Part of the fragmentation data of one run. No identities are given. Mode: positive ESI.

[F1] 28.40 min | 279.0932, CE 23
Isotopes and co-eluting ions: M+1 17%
Peak m/z  Abund [%]
142.9627  6
161.9743  6
228.9589  8
228.9714  10
279.0932  100

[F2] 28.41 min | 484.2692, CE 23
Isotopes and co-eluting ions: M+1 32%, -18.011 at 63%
Peak m/z  Abund [%]
58.0867  48
94.9153  55
110.9428  49
202.0891  100
228.9691  58
276.8999  46
322.2642  52
341.3200  59
346.8320  49
361.0317  50
427.0733  55

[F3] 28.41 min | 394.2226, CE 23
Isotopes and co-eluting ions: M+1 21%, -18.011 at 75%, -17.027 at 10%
Peak m/z  Abund [%]
76.0104  71
83.9266  74
140.8995  74
174.2060  74
228.9606  100
292.8573  74
302.2152  67
322.1200  80

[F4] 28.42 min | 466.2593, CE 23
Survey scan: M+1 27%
Peak m/z  Abund [%]
103.1009  22
115.0340  26
124.9827  26
126.0798  24
204.2245  25
220.8296  23
228.9663  100
456.9281  26

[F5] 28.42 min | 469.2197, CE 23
Peak m/z  Abund [%]
84.8797  26
103.1033  29
117.8426  26
145.8624  26
161.9897  30
194.1231  27
224.8024  31
377.7643  28
469.2194  100

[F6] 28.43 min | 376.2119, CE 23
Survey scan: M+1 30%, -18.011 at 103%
Peak m/z  Abund [%]
52.9680  54
71.0335  48
189.1652  48
201.0157  44
228.9641  100
234.8203  48
251.1563  54

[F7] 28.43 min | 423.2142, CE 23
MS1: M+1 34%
Peak m/z  Abund [%]
56.9264  8
74.0111  8
85.1087  8
136.8709  8
374.3041  10
407.7812  9
423.2131  100

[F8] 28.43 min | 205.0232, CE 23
Peak m/z  Abund [%]
79.9997  8
94.0540  7
110.9830  8
179.2042  8
205.0235  100

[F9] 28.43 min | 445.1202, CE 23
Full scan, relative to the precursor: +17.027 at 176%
Peak m/z  Abund [%]
245.2572  88
292.0927  77
316.0597  100
376.8842  88
383.7576  82
394.1707  96

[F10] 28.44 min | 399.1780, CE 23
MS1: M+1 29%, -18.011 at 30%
Peak m/z  Abund [%]
54.9610  2
142.9446  2
228.9637  3
238.2909  2
280.2550  2
388.4339  3
399.1774  100

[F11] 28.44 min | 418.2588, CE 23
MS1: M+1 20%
Peak m/z  Abund [%]
63.4346  84
71.6043  91
79.7581  88
87.4466  89
91.4334  89
107.5395  100
116.5380  89
164.2218  91
225.6941  97
340.8338  85

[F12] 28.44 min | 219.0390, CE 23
Peak m/z  Abund [%]
49.0200  15
53.0732  15
108.0885  13
123.0426  16
196.0286  14
219.0384  100

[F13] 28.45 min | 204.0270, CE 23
Peak m/z  Abund [%]
54.0079  11
79.9372  10
89.0542  11
89.9228  10
112.8735  12
148.0156  11
190.0750  11
202.0891  21
204.0268  100

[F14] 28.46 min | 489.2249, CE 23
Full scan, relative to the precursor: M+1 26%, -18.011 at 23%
Peak m/z  Abund [%]
81.0049  7
102.1074  7
228.9604  11
228.9728  10
265.7832  8
292.8676  7
474.1994  7
489.2253  100

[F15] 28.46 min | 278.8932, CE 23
Peak m/z  Abund [%]
52.0039  41
53.0736  49
228.9682  100

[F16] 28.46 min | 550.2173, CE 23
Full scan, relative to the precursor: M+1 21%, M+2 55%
Peak m/z  Abund [%]
68.9320  77
88.9895  86
152.9807  78
176.8483  70
228.9646  100

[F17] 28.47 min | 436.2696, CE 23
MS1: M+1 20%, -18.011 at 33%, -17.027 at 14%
Peak m/z  Abund [%]
69.9065  70
88.9783  71
90.9612  46
119.9756  49
161.8081  58
202.0657  100
228.9704  93

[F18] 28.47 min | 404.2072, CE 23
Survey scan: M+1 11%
Peak m/z  Abund [%]
77.0778  85
80.9847  100
148.1338  77
149.1966  99
166.8415  85
294.9297  90

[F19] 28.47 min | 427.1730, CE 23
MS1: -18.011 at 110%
Peak m/z  Abund [%]
59.9985  16
87.0212  18
141.0464  21
142.1261  20
215.2369  19
228.9634  34
298.2168  21
362.9880  21
414.1121  18
427.1711  100

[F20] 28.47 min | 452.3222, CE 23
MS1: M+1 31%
Peak m/z  Abund [%]
121.1278  53
175.9059  50
191.2349  47
202.0890  100
294.2647  53

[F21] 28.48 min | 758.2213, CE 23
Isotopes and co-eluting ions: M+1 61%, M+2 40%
Peak m/z  Abund [%]
88.9784  8
148.9180  7
149.0451  13
221.0847  29
239.0950  26
281.0505  49
299.0616  100
341.0186  18
355.0696  41
359.0282  35
415.0378  50
429.0883  74
503.1076  69
758.2211  9

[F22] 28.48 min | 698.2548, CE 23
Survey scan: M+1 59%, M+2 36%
Peak m/z  Abund [%]
88.9782  93
124.0171  70
124.9373  83
126.9316  69
234.8272  69
239.0953  79
293.2261  68
295.1033  100
330.8119  66
369.1244  86
527.2015  70

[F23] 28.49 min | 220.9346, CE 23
Peak m/z  Abund [%]
51.8693  24
60.2085  30
90.9768  100
113.2451  27
118.3875  29
156.7264  27
204.9597  25

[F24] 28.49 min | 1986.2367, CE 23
Peak m/z  Abund [%]
190.1756  63
198.1904  75
202.0889  100
206.1069  70
429.9303  63
456.5481  64
604.9039  73
624.5408  97
705.0322  73
718.3845  84
1040.8746  69
1076.0758  70
1265.8428  78
1742.1199  79

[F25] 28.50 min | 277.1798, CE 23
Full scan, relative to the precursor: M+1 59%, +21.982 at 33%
Peak m/z  Abund [%]
153.0373  10
202.0659  18
214.9657  13
228.9655  22
259.0625  11
277.1797  100

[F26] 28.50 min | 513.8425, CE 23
Peak m/z  Abund [%]
113.0986  91
192.8198  99
309.0721  100
412.8191  96
486.9091  91

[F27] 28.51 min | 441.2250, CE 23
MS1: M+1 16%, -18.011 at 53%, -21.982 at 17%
Peak m/z  Abund [%]
56.0550  5
73.9855  5
93.0846  5
105.1320  5
142.8654  5
181.9623  5
199.7891  6
202.0891  10
228.9703  6
238.9022  5
255.7151  5
272.0700  5
434.8584  5
441.2244  100

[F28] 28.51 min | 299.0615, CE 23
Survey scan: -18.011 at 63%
Peak m/z  Abund [%]
65.9061  55
123.1150  49
154.0630  66
202.0891  100
228.9628  65

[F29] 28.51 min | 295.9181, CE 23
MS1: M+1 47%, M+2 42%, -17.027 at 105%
Peak m/z  Abund [%]
57.9271  74
72.0921  66
91.0737  66
151.0141  68
161.9029  74
204.9954  69
228.9613  100
253.2725  66
262.2857  63

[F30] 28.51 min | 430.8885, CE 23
Peak m/z  Abund [%]
84.1158  37
154.0265  35
202.0890  68
338.3129  36
361.0254  100
405.9321  35

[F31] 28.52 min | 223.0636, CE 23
Peak m/z  Abund [%]
146.1015  25
176.9951  28
223.0636  100

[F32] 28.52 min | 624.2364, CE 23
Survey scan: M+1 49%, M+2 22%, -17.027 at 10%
Peak m/z  Abund [%]
116.0840  48
174.8896  48
228.9670  100
413.9450  47
472.5791  47
534.8801  49

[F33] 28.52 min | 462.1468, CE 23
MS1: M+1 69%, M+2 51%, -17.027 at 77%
Peak m/z  Abund [%]
51.0748  66
92.0780  84
125.9176  75
137.0191  76
148.0363  75
148.9987  100
228.9631  85
270.9329  91

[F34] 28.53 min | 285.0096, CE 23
Peak m/z  Abund [%]
56.0077  50
56.0440  54
137.1493  46
167.9144  49
202.0892  100
210.1354  53
218.9386  52
271.7312  52
282.7050  53

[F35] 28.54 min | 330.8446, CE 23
Peak m/z  Abund [%]
66.0523  48
84.0529  49
89.0476  49
91.9656  51
159.8388  52
202.0891  100
228.9703  68
319.6788  50

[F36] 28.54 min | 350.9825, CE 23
Peak m/z  Abund [%]
53.9290  74
64.4314  66
85.6600  78
90.9769  82
115.7478  100
161.2732  82
180.7987  78
196.3404  70
270.4389  83

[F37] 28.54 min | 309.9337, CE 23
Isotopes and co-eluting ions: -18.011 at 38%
Peak m/z  Abund [%]
50.4252  78
66.1707  94
69.7206  100
70.5148  88
73.9623  79
74.4345  76
74.4610  81
109.0293  95
118.2477  81
126.3459  84
144.2649  84
147.3963  95
238.5390  85

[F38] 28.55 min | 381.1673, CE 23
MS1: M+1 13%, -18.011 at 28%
Peak m/z  Abund [%]
84.0247  6
149.9080  6
243.0411  6
332.6545  7
381.1672  100

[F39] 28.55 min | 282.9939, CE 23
Peak m/z  Abund [%]
105.1391  87
145.0763  85
211.9868  84
219.9411  100

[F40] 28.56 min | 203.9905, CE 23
Peak m/z  Abund [%]
202.0891  28
203.9909  100

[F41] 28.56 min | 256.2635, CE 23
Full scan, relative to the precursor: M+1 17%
Peak m/z  Abund [%]
228.9722  1
256.2632  100

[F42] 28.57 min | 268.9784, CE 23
Peak m/z  Abund [%]
50.1259  17
60.1911  16
61.3056  16
65.5137  16
202.0776  100
203.7653  19
255.3502  17

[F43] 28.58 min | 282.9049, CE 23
Peak m/z  Abund [%]
50.9359  15
140.0766  16
187.2112  17
202.0779  100

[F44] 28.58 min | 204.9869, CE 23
Peak m/z  Abund [%]
51.9899  13
88.9781  26
194.1983  16
202.0775  68
204.9868  100

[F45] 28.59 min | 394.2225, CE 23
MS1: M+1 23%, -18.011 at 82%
Peak m/z  Abund [%]
78.8877  22
142.9820  23
194.1899  22
202.0781  100
228.9650  58
391.0594  22

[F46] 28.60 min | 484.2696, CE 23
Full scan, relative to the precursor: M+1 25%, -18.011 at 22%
Peak m/z  Abund [%]
73.0419  15
196.1536  17
202.0776  100
203.0820  16
364.0929  15

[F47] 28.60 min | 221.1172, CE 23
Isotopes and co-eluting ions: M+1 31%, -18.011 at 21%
Peak m/z  Abund [%]
90.9768  23
108.0343  9
202.0778  49
221.1172  100

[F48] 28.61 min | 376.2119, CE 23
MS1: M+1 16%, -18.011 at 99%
Peak m/z  Abund [%]
52.0343  12
71.0639  15
88.9780  17
122.1416  12
167.0708  13
193.9352  14
202.0780  100
203.0829  12
228.9669  24

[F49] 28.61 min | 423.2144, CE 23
Peak m/z  Abund [%]
80.0290  9
88.0615  9
107.8601  9
111.9791  9
117.9856  9
182.2174  10
202.0781  61
228.9689  34
250.0523  11
294.8177  9
357.0240  10
358.7483  10
385.0513  10
423.2137  100

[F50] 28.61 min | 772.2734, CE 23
Peak m/z  Abund [%]
137.0103  18
143.0910  18
202.0780  100
238.0490  17
282.2826  19
295.1045  19
362.1207  18
364.8935  19
369.1211  17
423.9892  19
557.7330  16
683.1467  17
717.1314  19
753.6136  18

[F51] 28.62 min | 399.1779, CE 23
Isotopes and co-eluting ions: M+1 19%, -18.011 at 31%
Peak m/z  Abund [%]
58.9891  2
64.9828  2
228.9650  4
284.1636  2
341.2460  2
399.1777  100

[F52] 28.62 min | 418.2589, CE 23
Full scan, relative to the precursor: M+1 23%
Peak m/z  Abund [%]
58.5619  64
64.6450  59
67.2833  66
72.9598  64
88.9781  100
91.6274  64
98.4514  64
105.6790  58
150.4020  69
168.6100  66
228.9613  82
291.4583  66

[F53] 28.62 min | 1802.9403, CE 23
Peak m/z  Abund [%]
192.6517  61
202.0890  100
270.8962  58
341.1583  52
380.0215  54
547.3531  54
843.0087  58
1090.4358  60
1122.8075  63
1765.4781  68

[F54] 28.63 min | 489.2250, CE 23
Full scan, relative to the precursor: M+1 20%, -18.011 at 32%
Peak m/z  Abund [%]
53.6755  7
54.2480  7
60.7566  6
110.7122  7
146.6970  7
179.2559  7
184.8016  7
194.5862  8
279.1298  7
489.2258  100

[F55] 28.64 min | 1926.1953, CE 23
Peak m/z  Abund [%]
228.9605  100
257.4073  77
283.1715  93
442.9416  73
464.2667  90
586.5860  74

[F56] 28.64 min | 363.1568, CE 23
Peak m/z  Abund [%]
55.0439  21
103.9293  25
127.8588  25
165.9926  23
202.0891  46
224.7568  22
228.9648  30
233.0547  32
249.1824  22
268.0829  20
270.3274  21
336.3756  23
347.0204  25
363.1567  100

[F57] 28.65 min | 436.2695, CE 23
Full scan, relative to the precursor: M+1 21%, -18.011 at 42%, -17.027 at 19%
Peak m/z  Abund [%]
67.0998  48
70.0950  47
84.1101  51
88.9783  88
99.9497  47
168.2108  50
202.0658  94
210.0183  55
228.9625  100
309.3867  45
353.3388  53
405.0845  46

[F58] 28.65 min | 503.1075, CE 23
Peak m/z  Abund [%]
62.9049  35
107.0113  36
149.0450  29
209.7879  34
228.9630  73
242.7544  33
281.0527  36
299.0623  100
334.0842  33
415.0370  54

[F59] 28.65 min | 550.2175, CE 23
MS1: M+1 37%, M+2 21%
Peak m/z  Abund [%]
219.8055  58
228.9660  100
247.1807  52
343.4068  53
377.2878  49
394.4268  57
428.1327  50

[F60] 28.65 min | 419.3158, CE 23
Peak m/z  Abund [%]
68.8882  97
152.9134  83
194.1118  81
228.9651  94
353.2906  100

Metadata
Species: Homo sapiens
Mass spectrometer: Thermo Orbitrap Exploris 240
Strain: HFF-hTERT fibroblasts
Time: 72 hours post infection
Treatment: HCMV infection (TB40/E-GFP)
Material: cultured fibroblast cells
Run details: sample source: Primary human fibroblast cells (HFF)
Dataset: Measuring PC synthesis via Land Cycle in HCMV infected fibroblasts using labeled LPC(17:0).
